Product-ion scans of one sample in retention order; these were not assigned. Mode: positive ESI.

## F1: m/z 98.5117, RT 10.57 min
strong (>30%): 87.0033 96.0088
medium (5-30%): 97.0067
weak (<5%): 77.9571 78.0002 86.0079 87.0554 88.0057 90.9488 95.0156

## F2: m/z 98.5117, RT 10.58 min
strong (>30%): 87.0043 96.0093
medium (5-30%): 77.9968 86.0057 90.9478
weak (<5%): 78.9886 82.9931 86.9223 87.0518 88.0083 92.9947 95.0144 97.0107

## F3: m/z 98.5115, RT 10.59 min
strong (>30%): 87.0038 96.0085
medium (5-30%): 90.9453
weak (<5%): 77.1058 77.9983 79.9418 86.0023 86.0145 87.0494 87.0966 88.0022 88.0166 94.0095 95.0098 96.9912 97.0108

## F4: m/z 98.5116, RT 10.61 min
strong (>30%): 87.0042 96.0086
medium (5-30%): 86.0060 88.0215 90.9453 95.0110 97.0086
weak (<5%): 80.0131 80.9787 93.0030 96.0960

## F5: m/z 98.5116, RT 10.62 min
strong (>30%): 87.0038 96.0085
weak (<5%): 77.9997 79.0201 83.0439 86.0061 90.0122 90.9466 95.0124 97.0101

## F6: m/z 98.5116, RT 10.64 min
strong (>30%): 87.0033 96.0090
medium (5-30%): 88.0220 90.9484 95.0120
weak (<5%): 77.9988 81.0323 86.0080 87.0813 87.1190 88.0037 97.0108

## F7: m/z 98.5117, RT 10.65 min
strong (>30%): 87.0036 96.0086
medium (5-30%): 86.0059 95.0089 97.0104
weak (<5%): 77.9969 88.0028 89.9408 90.9481 96.1229

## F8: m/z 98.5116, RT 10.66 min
strong (>30%): 87.0040 96.0089
medium (5-30%): 86.0050 97.0091
weak (<5%): 77.9986 83.0139 87.0434 88.0072 89.9629 90.9463 95.0105 96.1238

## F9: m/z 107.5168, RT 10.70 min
strong (>30%): 86.0066 87.0040
medium (5-30%): 85.0083 86.0673 88.0037 90.9013 95.0124 95.9632 97.0284 99.9486 104.0149 106.0160

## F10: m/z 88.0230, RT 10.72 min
strong (>30%): 85.9832 86.0050

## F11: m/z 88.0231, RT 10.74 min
strong (>30%): 86.0802

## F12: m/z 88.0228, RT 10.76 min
strong (>30%): 86.0021

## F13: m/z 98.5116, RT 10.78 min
strong (>30%): 87.0034 96.0089
medium (5-30%): 95.0120 97.0061
weak (<5%): 74.9734 77.9845 77.9995 80.9743 82.9920 86.0085 88.0044 89.0309 90.9387 94.0076 96.1112

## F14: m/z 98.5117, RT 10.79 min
strong (>30%): 87.0042 96.0087
medium (5-30%): 86.0050
weak (<5%): 79.0185 87.0519 88.0084 88.0217 89.9389 90.9469 94.9927 95.0139 96.0532 96.1296 97.0103

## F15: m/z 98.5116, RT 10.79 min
strong (>30%): 87.0036 96.0087
medium (5-30%): 95.0124 97.0106
weak (<5%): 77.9961 80.9430 81.0687 82.9967 86.0052 86.9247 86.9627 87.0272 88.0228 90.9470 94.1298 95.8781 95.9636

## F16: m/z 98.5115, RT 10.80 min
strong (>30%): 87.0040 96.0089
medium (5-30%): 88.0037 90.9471 95.0116 97.0103
weak (<5%): 77.9984 86.9826

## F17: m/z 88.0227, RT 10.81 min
strong (>30%): 86.5063

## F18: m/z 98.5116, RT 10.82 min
strong (>30%): 87.0030 96.0090
medium (5-30%): 88.0035 88.0222 95.0122 97.0076
weak (<5%): 80.9714 86.0079

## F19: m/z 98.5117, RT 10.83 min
strong (>30%): 87.0035 96.0086
medium (5-30%): 77.9991 86.0067 90.9501 97.0086
weak (<5%): 74.9326 79.9812 81.0277 90.9154 95.0140

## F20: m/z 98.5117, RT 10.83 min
strong (>30%): 87.0039 96.0088
medium (5-30%): 86.0067 88.0238 95.0118
weak (<5%): 79.0161 84.9649 87.0727 88.0444 89.9388 90.9480 97.0102

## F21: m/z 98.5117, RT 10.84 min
strong (>30%): 87.0034 96.0095
medium (5-30%): 86.0061 88.0231 89.0842
weak (<5%): 78.0024 79.0019 87.0694 88.9526 95.0128

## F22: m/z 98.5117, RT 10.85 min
strong (>30%): 87.0039 96.0090
medium (5-30%): 77.9963 88.9487 90.9473 95.0104
weak (<5%): 84.9480 87.0763 88.0249 90.9636

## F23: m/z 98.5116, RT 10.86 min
strong (>30%): 87.0038 96.0080
medium (5-30%): 88.0041 88.0212 90.9501 97.0094
weak (<5%): 86.0022 87.0713 88.0983 90.0063 95.0097

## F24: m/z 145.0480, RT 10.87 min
strong (>30%): 84.9576 99.0442 127.0389 145.0511
medium (5-30%): 102.9680 110.0141 113.9625 115.9972 116.9642 117.0294 117.9545 119.0163 120.0227 121.9661 122.0176 123.0129 126.0619 128.9479

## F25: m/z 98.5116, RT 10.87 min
strong (>30%): 87.0042 96.0082
medium (5-30%): 77.9988 90.9475
weak (<5%): 81.9570 88.0196 88.9498 95.0109

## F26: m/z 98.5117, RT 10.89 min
strong (>30%): 87.0042 96.0091
medium (5-30%): 86.0059 88.0270 90.9520 95.0139
weak (<5%): 81.0713 86.9106 88.0056 96.0344

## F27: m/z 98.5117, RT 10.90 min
strong (>30%): 87.0035 96.0087
medium (5-30%): 80.9788 86.0046 88.0057 90.9471 96.1000 97.0107
weak (<5%): 95.0120 95.8545

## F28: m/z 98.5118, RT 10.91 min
strong (>30%): 87.0032 96.0087
medium (5-30%): 82.9955 96.0790
weak (<5%): 79.0135 97.0095

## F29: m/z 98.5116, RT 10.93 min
strong (>30%): 87.0035 96.0080
weak (<5%): 78.0007 80.9736 88.0040 88.0224 90.9594 91.9517 92.9490 95.0073

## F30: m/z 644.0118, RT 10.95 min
strong (>30%): 644.0128
medium (5-30%): 143.0383 190.8186 200.8569 206.9028 219.0244 231.9254 266.0331 329.3380 424.8159 453.7898 485.9150 494.8839 502.3154 527.9307 534.2478 534.8020 583.9949

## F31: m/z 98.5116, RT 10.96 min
strong (>30%): 87.0037 96.0089
medium (5-30%): 95.0123 97.0105
weak (<5%): 77.9983 88.9537

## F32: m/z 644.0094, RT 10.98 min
strong (>30%): 644.0029
medium (5-30%): 164.9907 305.9214 313.9070 315.7191 354.8778 364.8943 400.2717 407.9865 439.9702 476.7539 494.1581 540.1801 540.5026 559.9356 571.7462 571.8799 579.9909

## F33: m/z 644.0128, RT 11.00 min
strong (>30%): 644.0097
medium (5-30%): 109.0293 127.0415 238.8495 257.9935 262.8963 290.9452 308.9286 352.9643 355.8905 365.7856 404.8604 414.8433 434.9167 453.3913 473.9376 485.4073 552.7895

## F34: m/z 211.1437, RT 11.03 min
strong (>30%): 211.1398
medium (5-30%): 82.0307 84.9584 89.0603 111.0428 127.0810 132.9756 139.0549 153.0266 154.0630 162.0026 168.9435 176.9896 179.0279 188.9588 190.9687 195.1366 201.0955

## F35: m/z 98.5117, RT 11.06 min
strong (>30%): 87.0039 96.0093
medium (5-30%): 74.9382 97.0098
weak (<5%): 86.0675 87.0637 88.9392 93.0307 95.8621 95.8935 95.9502 96.0812

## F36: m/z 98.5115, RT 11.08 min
strong (>30%): 87.0031 96.0084
medium (5-30%): 97.0088
weak (<5%): 82.9964 88.9523 90.9455 95.0103

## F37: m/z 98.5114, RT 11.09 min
strong (>30%): 87.0042 96.0083
weak (<5%): 86.0044 87.0971 87.1169 88.0060 88.9886 90.9423 95.0082 95.9865 96.0296

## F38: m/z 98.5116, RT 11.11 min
strong (>30%): 87.0031 96.0088
medium (5-30%): 86.0060 88.0019 90.9498
weak (<5%): 77.0036 78.0001 80.0141 87.0796 92.1304 95.0849

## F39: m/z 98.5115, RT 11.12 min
strong (>30%): 87.0038 96.0089
medium (5-30%): 77.9975 90.9479 95.0104
weak (<5%): 79.9649 88.0212 89.0730 89.9344

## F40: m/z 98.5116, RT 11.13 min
strong (>30%): 87.0029 96.0091
medium (5-30%): 96.0476 97.0108
weak (<5%): 77.9633 78.0000 87.0516 90.9445

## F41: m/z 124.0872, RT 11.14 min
strong (>30%): 124.0865
medium (5-30%): 74.9334 79.0559 90.9519 99.9475 101.0089 102.9409 105.0370 106.0726 110.0461 113.9637 117.9597 119.0164 122.0239
weak (<5%): 115.9419

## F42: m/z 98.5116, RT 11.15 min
strong (>30%): 87.0035 96.0082
medium (5-30%): 90.9467 95.0108
weak (<5%): 77.9944 81.0290 88.9413 95.9743

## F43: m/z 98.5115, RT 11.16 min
strong (>30%): 87.0040 96.0089
medium (5-30%): 95.0104 97.0088
weak (<5%): 77.9987 79.0170 90.9470

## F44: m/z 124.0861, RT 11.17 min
strong (>30%): 124.0862
medium (5-30%): 78.9472 83.0641 84.9574 90.9449 92.9469 95.0470 101.0058 110.0387 112.0283 113.9451 113.9650 117.9545 120.0045
weak (<5%): 99.9510 115.9417

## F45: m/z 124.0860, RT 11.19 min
strong (>30%): 124.0862
medium (5-30%): 81.0325 81.9394 83.0595 95.0568 97.0326 110.0124
weak (<5%): 84.9589 99.9469 106.0211 113.9640 115.9355 117.9455

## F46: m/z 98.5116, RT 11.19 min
strong (>30%): 87.0039 96.0091
medium (5-30%): 97.0093
weak (<5%): 77.9994 81.0309 86.0017 88.0061 88.0190 88.9505 89.9377 92.9387 95.0136

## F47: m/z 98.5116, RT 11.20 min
strong (>30%): 87.0035 96.0087
medium (5-30%): 97.0102
weak (<5%): 77.9995

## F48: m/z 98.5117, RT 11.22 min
strong (>30%): 87.0040 96.0087
medium (5-30%): 95.0100
weak (<5%): 77.9975 81.9586 86.0061 86.0692 96.0835

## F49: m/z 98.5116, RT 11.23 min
strong (>30%): 87.0037 96.0091
medium (5-30%): 86.0072 88.0216 95.0099 97.0094
weak (<5%): 77.9993 80.0117 87.1031 90.9500 95.9829

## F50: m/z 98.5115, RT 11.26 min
strong (>30%): 87.0033 96.0089
medium (5-30%): 78.0005 88.0045 90.9473 97.0095
weak (<5%): 86.0068 89.9645 95.0153

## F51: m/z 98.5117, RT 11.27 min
strong (>30%): 87.0043 96.0083
medium (5-30%): 78.0005 86.0056 87.1105 90.9467 97.0097
weak (<5%): 74.9342 88.9530 89.0339 95.0031

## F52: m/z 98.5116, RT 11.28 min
strong (>30%): 87.0038 96.0091
medium (5-30%): 95.0103 97.0094
weak (<5%): 77.9995 78.9993 86.0069 90.9497 91.9986

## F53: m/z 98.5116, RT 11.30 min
strong (>30%): 87.0037 96.0087
medium (5-30%): 77.9985 86.0076 95.0139 97.0084
weak (<5%): 78.0658 87.0544 88.0882 88.9992 89.9424 90.9478

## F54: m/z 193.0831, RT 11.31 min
strong (>30%): 193.0860
medium (5-30%): 125.9346 135.0405 140.0178 146.0807 151.9484 152.9917 153.0561 153.9392 165.1042 169.0273 169.9519 174.0381 177.0109 180.9038 187.9538 188.9038 188.9554

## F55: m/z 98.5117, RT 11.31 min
strong (>30%): 87.0040 96.0089
weak (<5%): 88.0863 89.9618 90.9451 95.0089 95.9035 95.9353 97.0104

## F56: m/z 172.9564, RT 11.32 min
strong (>30%): 90.9035 131.9289 149.9400
medium (5-30%): 86.0978 98.0585 118.9472 121.9572 128.9180 131.9722 133.9296 135.1462 145.0696 150.0225 151.9483 156.9951 162.0417 167.9493 169.9505

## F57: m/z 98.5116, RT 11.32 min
strong (>30%): 87.0039 96.0093
medium (5-30%): 86.0063 97.0102
weak (<5%): 88.0049 88.9513 90.9463 94.0111 95.0124

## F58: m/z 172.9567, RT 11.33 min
strong (>30%): 92.8976 131.9317 149.9395 167.9546
medium (5-30%): 90.9060 90.9522 98.0206 102.9498 110.9135 125.0215 128.9856 131.9732 132.0554 146.9143 149.9876 150.0147 151.9146 169.9615

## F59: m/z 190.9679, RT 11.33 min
strong (>30%): 167.9495
medium (5-30%): 74.9267 90.9031 92.9004 93.9590 108.9202 117.9346 121.9631 130.9687 148.0877 148.9493 150.0822 168.9415 169.9399 173.0024 173.9264 175.0856 186.9608

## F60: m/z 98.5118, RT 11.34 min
strong (>30%): 87.0037 96.0095
medium (5-30%): 77.9985 90.9482 97.0081
weak (<5%): 80.0486 86.0032 86.0607 86.1052 88.0232 95.0136

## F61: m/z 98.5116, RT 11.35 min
strong (>30%): 87.0036 96.0083
medium (5-30%): 90.9446 97.0097
weak (<5%): 78.0002 79.0537 81.9999 86.0098 87.0787 88.0042 90.0118 91.9493 92.9464 95.0116 95.9730 96.0479

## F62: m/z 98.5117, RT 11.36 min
strong (>30%): 87.0044 96.0088
medium (5-30%): 88.0022 90.9470 95.0091 97.0100
weak (<5%): 77.9977 80.9755 86.0087 86.9660 88.0914 88.9469 92.0027

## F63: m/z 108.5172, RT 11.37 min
strong (>30%): 87.0037 96.0092
medium (5-30%): 86.0070 95.0101 97.0098 105.0139
weak (<5%): 77.9990 81.9977 87.0789 87.9386 90.9019 95.9570 96.1230 98.0169 104.0172 106.0156 106.0349 107.0119

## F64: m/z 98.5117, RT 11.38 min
strong (>30%): 87.0037 96.0092
medium (5-30%): 86.0076 88.0043 90.9458 97.0101
weak (<5%): 92.0215 92.9882

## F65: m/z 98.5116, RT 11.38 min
strong (>30%): 87.0041 96.0086
weak (<5%): 77.9993 79.0192 80.9726 86.0042 86.1034 87.0873 88.0027 88.0210 90.9437 95.0126 97.0083

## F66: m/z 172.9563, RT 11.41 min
strong (>30%): 149.9405
medium (5-30%): 83.9264 86.0616 87.0986 90.9033 108.9146 116.9716 118.9413 131.9271 131.9673 140.9517 153.9559 154.1226 155.9767 156.9783 160.9850 167.9513 169.0972

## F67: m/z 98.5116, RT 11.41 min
strong (>30%): 87.0035 96.0097
medium (5-30%): 77.9956 78.9982 90.9470 94.0585 95.0977 97.0093

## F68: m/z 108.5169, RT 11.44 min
strong (>30%): 87.0043 96.0087
medium (5-30%): 86.0057 95.0123 98.0174 105.0142
weak (<5%): 76.9983 77.9990 81.0699 87.0639 88.9543 89.9622 90.9031 97.0069 99.9484 104.0192 106.0150 106.0306

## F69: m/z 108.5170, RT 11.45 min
strong (>30%): 87.0038 96.0092
medium (5-30%): 76.9981 77.9976 86.0063 95.0109 97.0098 98.0132 105.0130
weak (<5%): 80.0487 84.0017 87.0409 89.9461 90.9041 90.9463 94.0125 104.0144 106.0120

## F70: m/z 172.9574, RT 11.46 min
strong (>30%): 90.9003 149.9383 167.9483
medium (5-30%): 97.0610 98.0635 103.9784 125.9639 126.0080 129.0535 131.9258 131.9511 133.0115 133.9296 149.9758 150.9331 151.9399 155.9778 166.9659

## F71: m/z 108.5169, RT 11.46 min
strong (>30%): 87.0031 96.0086
medium (5-30%): 86.0048 90.9487 95.0111 98.0121 105.0128
weak (<5%): 82.9939 87.0971 88.0062 90.9052 96.0729 96.0892 97.0111 97.0252 104.0131 106.0208 107.0114

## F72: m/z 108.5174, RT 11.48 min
strong (>30%): 87.0042 96.0085
medium (5-30%): 86.0051 90.9456 95.0112 97.0127 105.0129
weak (<5%): 77.9961 81.0260 86.9693 90.9040 94.9867 95.8931 98.0139 99.9443 104.0173 106.0148 106.9619

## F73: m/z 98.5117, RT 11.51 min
strong (>30%): 87.0040 96.0095 97.0097
medium (5-30%): 77.9988 86.0003 88.0025 90.9467
weak (<5%): 78.9928 88.0222 91.9467 95.0116 96.0383

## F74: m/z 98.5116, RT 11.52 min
strong (>30%): 87.0032 96.0083
medium (5-30%): 95.0101 97.0081
weak (<5%): 77.9986 79.0185 82.0650 86.9003 88.0176 90.9513 92.9511

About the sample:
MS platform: maXis 4G
Run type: blank
Study: AMG Bloom Attack
Tags: bacteria, cultures, bloom
MassIVE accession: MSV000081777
